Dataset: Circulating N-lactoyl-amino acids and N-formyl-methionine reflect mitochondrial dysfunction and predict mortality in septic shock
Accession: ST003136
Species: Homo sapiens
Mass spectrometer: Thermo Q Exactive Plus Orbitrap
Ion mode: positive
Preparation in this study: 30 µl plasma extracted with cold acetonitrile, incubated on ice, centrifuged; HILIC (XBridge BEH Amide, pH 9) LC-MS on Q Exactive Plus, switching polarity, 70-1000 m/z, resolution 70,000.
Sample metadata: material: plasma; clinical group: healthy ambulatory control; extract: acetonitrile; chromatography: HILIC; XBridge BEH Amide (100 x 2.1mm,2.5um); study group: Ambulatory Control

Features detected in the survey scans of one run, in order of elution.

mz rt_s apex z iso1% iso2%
146.060 192 1.6e5 - - -
251.101 192 1.4e5 - - -
158.118 192 1.3e5 - - -
233.128 192 1.1e5 - - -
184.064 192 4.6e4 - - -
512.285 192 4.2e4 - - -
221.092 192 4.1e4 - - -
114.079 193 8.7e5 - - -
370.172 193 3.4e5 - - -
193.163 193 2.1e5 - - -
450.201 193 1.1e5 - - -
172.119 194 8.6e5 - - -
114.054 194 7.5e5 - - -
152.022 194 2.3e5 - - -
114.147 194 1.5e5 - - -
249.107 195 7.5e5 - - -
603.265 195 3.3e5 1 21 -
256.300 195 1.7e5 - - -
130.065 195 1.3e5 - - -
297.122 195 7.4e4 - - -
100.076 196 7.5e5 - - -
339.141 196 4.4e5 1 15 -
112.050 196 3.6e5 - - -
371.166 196 2.8e5 - - -
226.082 196 2.7e5 - - -
208.133 196 1.5e5 - - -
104.107 196 1.2e5 - - -
80.049 197 5.1e5 - - -
86.071 197 3.7e5 - - -
99.043 197 1.7e5 - - -
279.131 197 1.7e5 - - -
155.092 197 1.5e5 - - -
258.108 197 1.5e5 - - -
302.196 197 1.2e5 - - -
86.070 197 1.1e5 - - -
71.048 197 9.3e4 - - -
114.106 200 9.0e5 - - -
114.073 201 8.7e5 - - -
255.145 201 1.4e5 - - -
79.006 201 7.3e4 - - -
718.022 201 4.5e4 - - -
124.087 202 4.5e5 - - -
180.088 202 1.2e5 - - -
72.044 202 6.3e4 - - -
102.066 202 6.1e4 - - -
524.371 202 4.8e4 - - -
190.050 202 3.7e4 - - -
312.130 203 4.0e5 1 12 -
122.096 203 2.7e5 - - -
292.154 203 1.1e5 - - -
79.228 203 7.6e4 - - -
243.127 203 6.2e4 - - -
196.097 203 5.0e4 - - -
402.285 203 4.5e4 - - -
215.103 203 4.4e4 - - -
426.321 203 4.1e4 - - -
220.133 203 4.1e4 - - -
78.784 203 3.5e4 - - -
272.185 205 3.7e5 1 15 -
229.082 205 1.7e5 - - -
223.096 205 1.2e5 - - -
181.086 205 9.4e4 - - -
328.212 205 9.2e4 - - -
211.071 205 7.9e4 - - -
478.208 205 7.1e4 - - -
127.087 205 6.7e4 - - -
248.128 205 6.3e4 - - -
97.028 205 5.7e4 - - -
175.053 205 4.7e4 - - -
164.057 205 3.9e4 - - -
351.065 205 3.3e4 - - -
188.128 205 3.3e4 - - -
269.074 205 3.1e4 - - -
137.071 206 9.5e4 - - -
156.077 206 8.4e4 - - -
313.983 206 3.4e4 - - -
160.133 207 6.9e5 1 10 -
100.112 207 5.6e5 - - -
114.128 207 3.7e5 - - -
181.061 207 2.2e5 - - -
133.049 207 9.3e4 - - -
115.039 207 8.3e4 - - -
157.061 207 7.2e4 - - -
155.081 207 5.2e4 - - -
125.163 208 3.8e5 - - -
139.050 208 2.2e5 - - -
259.092 208 1.8e5 1 11 -
257.149 208 1.5e5 - - -
159.051 208 1.2e5 - - -
179.147 208 1.1e5 - - -
120.011 208 9.1e4 - - -
122.023 208 6.2e4 - - -
156.138 208 5.4e4 - - -
174.149 208 5.3e4 - - -
152.057 208 4.7e4 - - -
121.040 208 4.3e4 - - -
254.117 208 3.9e4 - - -
233.128 208 3.5e4 - - -
127.073 208 3.2e4 - - -
140.034 208 3.2e4 - - -
296.149 208 3.1e4 - - -
269.149 208 2.9e4 - - -
169.061 208 2.8e4 - - -
88.076 210 4.0e5 - - -
224.128 210 5.6e4 - - -
87.092 210 5.2e4 - - -
223.071 210 4.9e4 - - -
165.076 210 4.7e4 - - -
665.245 210 4.3e4 - - -
318.227 210 3.8e4 - - -
150.091 210 3.3e4 - - -
88.063 211 6.5e4 - - -
144.124 211 2.8e4 - - -
603.292 212 3.4e5 1 33 -
621.303 212 2.1e5 1 30 -
219.076 212 2.0e5 - - -
102.128 212 1.5e5 - - -
230.046 212 1.0e5 - - -
171.088 212 9.4e4 - - -
361.273 212 6.6e4 - - -
638.329 212 6.5e4 - - -
200.092 212 6.1e4 - - -
377.145 212 4.7e4 - - -
98.984 212 3.1e4 - - -
330.227 214 7.8e5 1 20 -
163.042 214 5.1e5 1 6 5
126.066 214 3.2e5 - - -
154.072 214 1.8e5 - - -
298.114 214 1.7e5 - - -
133.032 214 1.0e5 - - -
528.262 214 1.0e5 - - -
430.295 214 8.9e4 - - -
581.308 214 6.4e4 - - -
285.026 214 4.6e4 - - -
416.316 214 4.5e4 - - -
99.044 214 4.5e4 - - -
599.318 214 4.0e4 - - -
337.273 214 3.3e4 - - -
150.112 215 4.6e5 - - -
158.118 215 3.8e5 1 9 -
112.112 215 1.1e5 - - -
579.293 215 1.0e5 - - -
597.303 215 7.2e4 - - -
167.056 215 5.5e4 - - -
207.049 215 4.9e4 - - -
244.093 215 3.3e4 - - -
112.051 216 3.2e5 - - -
197.128 216 2.7e5 1 12 -
182.067 216 9.6e4 - - -
185.067 216 8.0e4 - - -
374.253 216 5.5e4 - - -
420.550 216 2.9e4 - - -
235.169 216 2.8e4 - - -
91.054 217 2.5e5 - - -
167.091 217 2.4e5 - - -
147.065 217 1.3e5 - - -
509.334 217 1.1e5 - - -
245.149 217 8.5e4 - - -
129.055 217 7.6e4 - - -
192.069 217 6.2e4 - - -
476.191 217 5.4e4 - - -
227.175 217 3.9e4 - - -
414.300 219 3.4e5 1 28 -
432.311 219 3.2e5 - - -
160.076 219 3.1e5 - - -
344.041 219 2.2e5 - - -
530.278 219 1.2e5 - - -
478.196 219 8.2e4 - - -
259.104 219 7.0e4 - - -
254.102 219 6.1e4 - - -
83.049 219 5.8e4 - - -
226.107 219 4.5e4 - - -
141.999 219 4.2e4 - - -
512.268 219 4.1e4 - - -
184.118 219 3.9e4 - - -
265.981 219 3.7e4 - - -
343.041 219 3.1e4 - - -
285.005 220 1.5e5 - - -
283.007 220 1.4e5 - - -
551.061 220 1.2e5 - - -
79.450 220 1.1e5 - - -
526.264 220 8.4e4 - - -
547.304 220 8.0e4 - - -
337.050 220 6.6e4 - - -
111.044 220 6.5e4 - - -
301.139 220 4.5e4 - - -
630.420 220 4.4e4 - - -
392.050 220 4.3e4 - - -
112.087 220 3.3e4 - - -
877.069 220 3.1e4 - - -
267.979 220 2.9e4 - - -
247.108 221 8.6e5 1 14 -
391.053 221 7.9e5 - - -
393.050 221 7.4e5 - - -
179.040 221 7.2e5 - - -
243.134 221 6.9e5 1 13 -
157.072 221 6.6e5 1 5 8
285.047 221 5.7e5 - - -
283.050 221 4.1e5 - - -
100.051 221 4.1e5 - - -
287.044 221 3.8e5 - - -
170.045 221 3.5e5 - - -
266.116 221 3.2e5 - - -
389.056 221 3.1e5 - - -
190.097 221 2.6e5 - - -
552.059 221 2.5e5 - - -
171.076 221 2.2e5 - - -
721.054 221 2.1e5 - - -
468.222 221 2.0e5 1 25 -
95.013 221 1.8e5 - - -
101.071 221 1.7e5 - - -
148.043 221 1.6e5 - - -
207.113 221 1.5e5 - - -
289.041 221 1.4e5 - - -
102.055 221 1.2e5 - - -
605.061 221 1.2e5 - - -
550.062 221 1.2e5 - - -
339.047 221 1.2e5 - - -
658.066 221 1.1e5 - - -
92.057 221 1.1e5 - - -
452.044 221 1.0e5 - - -
445.053 221 9.7e4 - - -
341.044 221 8.1e4 - - -
447.050 221 7.6e4 - - -
505.047 221 7.5e4 - - -
128.045 221 6.2e4 - - -
220.097 221 6.1e4 - - -
119.126 221 5.4e4 - - -
152.034 221 5.3e4 - - -
723.052 221 5.3e4 - - -
292.191 221 4.7e4 - - -
311.548 221 4.2e4 - - -
419.551 221 3.8e4 - - -
500.053 221 3.6e4 - - -
383.331 221 3.1e4 - - -
118.050 221 3.0e4 - - -
342.044 222 8.2e5 - - -
129.066 222 8.1e5 1 5 10
448.050 222 8.1e5 - - -
177.043 222 7.3e5 - - -
196.060 222 6.5e5 1 10 19
147.076 222 6.4e5 - - -
499.056 222 5.6e5 - - -
501.053 222 4.8e5 - - -
136.076 222 4.7e5 - - -
497.059 222 4.7e5 - - -
442.059 222 4.5e5 - - -
395.047 222 4.0e5 - - -
450.047 222 3.5e5 - - -
707.075 222 3.4e5 - - -
454.207 222 2.7e5 1 26 -
503.050 222 2.2e5 - - -
553.058 222 1.9e5 - - -
124.039 222 1.9e5 - - -
554.056 222 1.8e5 1 57 57
127.050 222 1.7e5 - - -
495.062 222 1.7e5 - - -
319.165 222 1.5e5 - - -
79.228 222 1.5e5 - - -
660.063 222 1.3e5 - - -
232.043 222 1.2e5 - - -
79.006 222 1.2e5 - - -
219.113 222 1.2e5 - - -
397.044 222 1.2e5 - - -
607.058 222 1.1e5 - - -
192.065 222 1.0e5 - - -
662.060 222 8.8e4 - - -
387.201 222 7.8e4 - - -
292.158 222 7.5e4 - - -
609.055 222 7.2e4 - - -
302.123 222 6.9e4 - - -
603.064 222 6.8e4 - - -
234.040 222 6.5e4 - - -
656.068 222 6.0e4 - - -
79.672 222 6.0e4 - - -
158.081 222 5.9e4 - - -
78.784 222 5.8e4 - - -
173.071 222 5.5e4 - - -
875.071 222 5.1e4 - - -
97.065 222 4.7e4 - - -
113.107 222 4.7e4 - - -
105.090 222 4.6e4 - - -
254.114 222 4.2e4 - - -
871.076 222 4.1e4 - - -
271.226 222 3.7e4 - - -
71.037 222 3.7e4 - - -
194.070 222 3.5e4 - - -
200.080 222 3.4e4 - - -
394.047 222 3.3e4 - - -
85.076 222 3.0e4 - - -
183.035 222 3.0e4 - - -
74.096 223 5.3e5 - - -
217.107 223 2.8e5 - - -
144.066 223 2.5e5 1 11 -
167.107 223 2.2e5 - - -
76.039 223 1.6e5 - - -
272.185 223 1.5e5 - - -
235.117 223 1.1e5 - - -
173.081 223 1.0e5 - - -
164.070 223 9.9e4 - - -
185.117 223 9.2e4 - - -
160.097 223 8.7e4 - - -
191.081 223 8.4e4 - - -
98.060 223 7.6e4 - - -
500.285 223 7.5e4 - - -
149.096 223 7.3e4 - - -
126.022 223 7.2e4 - - -
203.128 223 7.0e4 - - -
224.091 223 6.3e4 - - -
100.039 223 6.1e4 - - -
205.064 223 5.8e4 - - -
155.070 223 5.8e4 - - -
135.080 223 5.8e4 - - -
252.144 223 5.6e4 - - -
146.081 223 5.2e4 - - -
119.086 223 5.1e4 - - -
121.101 223 5.1e4 - - -
127.075 223 4.5e4 - - -
198.043 223 4.2e4 - - -
195.113 223 4.2e4 - - -
95.024 223 4.2e4 - - -
211.169 223 4.1e4 - - -
81.070 223 3.9e4 - - -
137.060 223 3.7e4 - - -
190.144 223 3.6e4 - - -
171.101 223 3.6e4 - - -
145.032 223 3.5e4 - - -
172.133 223 3.4e4 - - -
93.070 223 3.3e4 - - -
93.065 223 3.2e4 - - -
221.153 223 3.1e4 - - -
105.070 223 3.0e4 - - -
211.133 223 2.9e4 - - -
113.046 223 2.9e4 - - -
199.096 223 2.8e4 - - -
184.097 223 2.8e4 - - -
170.117 225 7.6e5 - - -
203.048 225 2.8e5 - - -
149.081 225 2.2e5 - - -
182.048 225 2.2e5 - - -
188.128 225 2.1e5 - - -
155.056 225 1.7e5 - - -
142.123 225 1.6e5 - - -
186.112 225 1.3e5 - - -
153.041 225 1.3e5 - - -
204.087 225 1.0e5 - - -
246.124 225 1.0e5 - - -
170.970 225 9.2e4 - - -
151.039 225 9.2e4 - - -
157.061 225 9.0e4 - - -
152.071 225 8.5e4 - - -
168.065 225 8.4e4 - - -
107.086 225 7.9e4 - - -
166.107 225 7.8e4 - - -
153.091 225 7.5e4 - - -
125.096 225 7.3e4 - - -
109.028 225 6.0e4 - - -
141.066 225 5.8e4 - - -
97.076 225 5.8e4 - - -
226.071 225 5.1e4 - - -
81.033 225 4.9e4 - - -
183.065 225 4.0e4 - - -
109.101 225 3.9e4 - - -
204.123 225 3.7e4 - - -
113.060 225 3.3e4 - - -
193.122 225 3.1e4 - - -
202.107 225 2.9e4 - - -
195.138 225 2.9e4 - - -
258.170 226 2.7e5 1 14 -
85.028 226 2.1e5 - - -
361.165 226 1.4e5 1 26 -
144.982 226 1.3e5 - - -
123.055 226 1.1e5 - - -
186.076 226 1.1e5 - - -
344.139 226 7.9e4 - - -
126.055 226 7.0e4 - - -
146.980 226 6.9e4 - - -
238.107 226 6.8e4 - - -
108.081 226 6.7e4 - - -
238.071 226 6.5e4 - - -
282.133 226 5.6e4 - - -
230.102 226 5.1e4 - - -
528.280 226 4.5e4 - - -
229.154 226 3.4e4 - - -
430.295 227 3.6e5 1 28 -
271.092 227 3.6e5 1 15 -
175.071 227 2.3e5 - - -
483.342 227 1.7e5 1 33 -
256.224 227 1.1e5 - - -
135.117 227 5.2e4 - - -
88.087 227 4.6e4 - - -
448.305 228 3.6e5 1 33 -
254.220 228 2.8e5 - - -
412.284 228 1.6e5 - - -
184.060 228 1.1e5 - - -
150.112 228 8.7e4 - - -
187.096 228 7.8e4 - - -
364.196 228 6.7e4 - - -
210.076 228 5.2e4 - - -
252.125 228 4.1e4 - - -
